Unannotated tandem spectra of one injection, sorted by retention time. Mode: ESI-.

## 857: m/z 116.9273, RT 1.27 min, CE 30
73.0280(0.58), 90.0084(2.72), 99.9247(21.58), 111.0361(0.57), 115.0541(0.55), 116.9272(100.00)

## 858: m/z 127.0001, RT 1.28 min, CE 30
76.3360(91.68), 95.8401(100.00)

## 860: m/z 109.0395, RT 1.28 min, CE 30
82.0285(18.59), 103.1660(10.40), 106.1387(8.84), 109.0397(100.00)

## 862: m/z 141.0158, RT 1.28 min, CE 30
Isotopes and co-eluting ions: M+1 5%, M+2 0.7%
85.8814(49.34), 141.0196(100.00)

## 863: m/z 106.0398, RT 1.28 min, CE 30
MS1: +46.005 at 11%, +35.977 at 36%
73.7721(2.48), 106.0399(100.00)

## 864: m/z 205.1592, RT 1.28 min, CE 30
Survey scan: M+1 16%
205.1137(0.96), 205.1592(100.00), 205.2186(0.70)

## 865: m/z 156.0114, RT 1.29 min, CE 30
78.9724(1.52), 92.0493(37.52), 96.9508(1.32), 129.0446(1.71), 156.0115(100.00)

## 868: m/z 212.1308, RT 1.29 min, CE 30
92.0492(27.85), 136.0424(20.02), 141.0004(32.01), 146.0964(45.68), 148.1121(100.00), 156.0116(21.97)

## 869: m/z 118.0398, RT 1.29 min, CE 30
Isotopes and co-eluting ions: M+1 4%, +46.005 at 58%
78.8825(8.72), 86.8920(8.23), 91.0288(65.27), 100.9249(15.52), 111.8961(7.58), 118.0401(100.00)

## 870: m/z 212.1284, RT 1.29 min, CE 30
92.0493(29.20), 134.0269(5.56), 136.0427(23.49), 141.0004(30.85), 146.0965(47.42), 148.1122(100.00), 156.0115(20.05)

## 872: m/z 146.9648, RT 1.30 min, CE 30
104.0610(100.00)

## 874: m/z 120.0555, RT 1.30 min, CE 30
119.9237(5.42), 120.0188(9.43), 120.0553(100.00)

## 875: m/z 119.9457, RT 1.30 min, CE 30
89.0225(100.00), 90.0080(96.79)

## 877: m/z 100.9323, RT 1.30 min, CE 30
99.9245(72.95), 100.9245(13.48), 100.9322(100.00), 100.9662(3.12)

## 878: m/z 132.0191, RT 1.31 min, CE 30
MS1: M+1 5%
77.0134(100.00), 91.0286(46.93), 96.1966(25.40), 103.4412(25.00)

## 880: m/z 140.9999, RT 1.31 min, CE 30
79.3598(91.72), 86.2645(100.00)

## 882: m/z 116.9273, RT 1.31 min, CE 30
90.0084(1.27), 99.9245(24.01), 116.9271(100.00)

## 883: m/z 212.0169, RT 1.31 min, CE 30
92.0492(31.96), 136.0427(23.65), 141.0005(33.03), 146.0965(45.59), 148.1121(100.00), 156.0113(20.43), 212.0150(5.94)

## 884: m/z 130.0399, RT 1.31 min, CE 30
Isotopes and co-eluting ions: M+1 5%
89.0133(33.84), 103.0290(8.34), 109.2307(8.81), 130.0399(100.00)

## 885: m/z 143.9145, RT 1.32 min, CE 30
99.9246(100.00), 143.9151(18.98)

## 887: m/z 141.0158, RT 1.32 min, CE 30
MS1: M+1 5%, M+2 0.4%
108.2782(100.00)

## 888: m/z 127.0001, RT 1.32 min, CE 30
72.1089(94.86), 95.5805(100.00)

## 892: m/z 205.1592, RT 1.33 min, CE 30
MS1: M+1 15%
205.1132(1.18), 205.1229(0.72), 205.1593(100.00), 205.2189(0.69)

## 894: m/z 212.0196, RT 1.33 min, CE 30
92.0493(31.80), 134.0269(5.53), 136.0425(21.03), 141.0004(29.40), 146.0964(49.30), 148.1121(100.00), 156.0116(21.32)

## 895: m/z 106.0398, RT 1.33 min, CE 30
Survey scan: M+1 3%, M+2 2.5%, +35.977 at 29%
77.9580(2.38), 79.0289(2.84), 90.0087(2.98), 106.0398(100.00)

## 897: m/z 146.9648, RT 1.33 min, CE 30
111.1766(100.00), 111.4197(94.33), 143.7751(86.27)

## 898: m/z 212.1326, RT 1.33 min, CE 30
92.0492(24.83), 136.0425(19.72), 141.0005(29.34), 146.0965(45.66), 148.1121(100.00), 156.0114(22.62)

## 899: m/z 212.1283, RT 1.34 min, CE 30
92.0493(25.89), 134.0271(5.70), 136.0426(21.37), 141.0004(31.46), 146.0965(42.29), 148.1121(100.00), 156.0114(20.16)

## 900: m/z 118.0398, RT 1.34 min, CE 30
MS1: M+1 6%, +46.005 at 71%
81.0449(8.27), 91.0288(76.07), 100.9244(17.58), 118.0400(100.00)

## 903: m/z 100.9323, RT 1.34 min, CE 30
78.5909(2.69), 100.9323(100.00)

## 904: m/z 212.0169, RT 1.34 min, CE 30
92.0492(27.77), 134.0269(6.08), 136.0424(21.72), 141.0003(30.25), 146.0964(42.71), 148.1121(100.00), 156.0111(19.22)

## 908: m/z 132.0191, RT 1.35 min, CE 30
77.0131(100.00), 91.0288(41.28), 132.0198(28.54)

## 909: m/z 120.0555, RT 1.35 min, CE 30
79.0289(5.73), 120.0556(100.00)

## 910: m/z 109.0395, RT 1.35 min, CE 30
82.0286(25.76), 92.8312(10.63), 109.0397(100.00)

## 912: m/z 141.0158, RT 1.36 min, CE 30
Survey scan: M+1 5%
76.6190(81.43), 114.0087(100.00), 115.5294(73.44)

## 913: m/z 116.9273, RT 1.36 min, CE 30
90.0085(2.64), 99.9246(22.39), 116.9270(100.00)

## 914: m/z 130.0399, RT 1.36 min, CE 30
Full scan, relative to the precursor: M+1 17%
79.3389(10.52), 80.6713(9.81), 82.4169(9.97), 89.0133(23.93), 101.9030(9.28), 130.0399(100.00)

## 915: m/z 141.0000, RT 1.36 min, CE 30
97.8747(76.72), 129.8407(100.00)

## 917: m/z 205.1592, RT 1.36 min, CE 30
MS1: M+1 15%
205.1592(100.00)

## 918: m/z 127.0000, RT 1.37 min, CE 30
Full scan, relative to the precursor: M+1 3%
76.7776(92.39), 102.8820(100.00)

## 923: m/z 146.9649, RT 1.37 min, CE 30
97.8316(100.00)

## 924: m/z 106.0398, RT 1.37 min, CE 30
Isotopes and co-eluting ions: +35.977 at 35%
75.2172(2.17), 79.4368(2.22), 87.8825(2.55), 106.0398(100.00)

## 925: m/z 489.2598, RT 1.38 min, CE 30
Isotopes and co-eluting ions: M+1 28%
205.1592(4.92), 283.1104(26.00), 489.2601(100.00)

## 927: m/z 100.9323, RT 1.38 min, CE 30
81.5897(2.17), 100.9323(100.00)

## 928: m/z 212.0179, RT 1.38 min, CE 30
92.0493(24.69), 136.0425(20.68), 141.0004(29.76), 146.0965(44.37), 148.1121(100.00), 156.0115(21.36)

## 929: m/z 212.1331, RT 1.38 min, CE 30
92.0492(26.16), 136.0426(23.24), 141.0004(29.77), 146.0964(49.51), 148.1121(100.00), 156.0115(20.18), 212.1342(6.38)

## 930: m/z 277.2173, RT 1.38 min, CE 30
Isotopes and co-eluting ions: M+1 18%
75.0328(0.76), 112.9848(0.66), 127.0004(0.99), 174.1501(0.78), 194.9551(1.58), 277.2172(100.00)

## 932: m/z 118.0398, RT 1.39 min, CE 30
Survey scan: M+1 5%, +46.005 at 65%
91.0289(59.41), 100.9248(16.58), 118.0396(100.00)

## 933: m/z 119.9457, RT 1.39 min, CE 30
76.8496(66.09), 79.0287(100.00), 103.3802(61.59)

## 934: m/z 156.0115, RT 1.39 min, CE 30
78.9723(1.45), 79.9798(1.55), 92.0493(36.08), 99.9437(1.31), 129.0442(1.65), 156.0115(100.00)

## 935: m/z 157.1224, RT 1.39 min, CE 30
74.9612(2.25), 89.0133(2.66), 91.0289(2.31), 93.0528(3.28), 98.9380(18.16), 113.0964(2.48), 113.9251(57.18), 116.0242(2.64), 130.0399(10.00), 157.1224(100.00)

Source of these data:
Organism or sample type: Homo sapiens
MS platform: Thermo Q Exactive HF hybrid Orbitrap
Preparation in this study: Cells extracted with methanol/MTBE; reversed-phase CSH C18 UHPLC with Q Exactive HF Orbitrap, positive and negative ESI; MS-DIAL processing.
Sample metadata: time: 6 days; material: iPSC-derived cardiomyocytes; treatment: fatty acid supplementation; mass range: lowmz; method: reversed phase C18, negative mode; genotype: HADHA mutant
Dataset: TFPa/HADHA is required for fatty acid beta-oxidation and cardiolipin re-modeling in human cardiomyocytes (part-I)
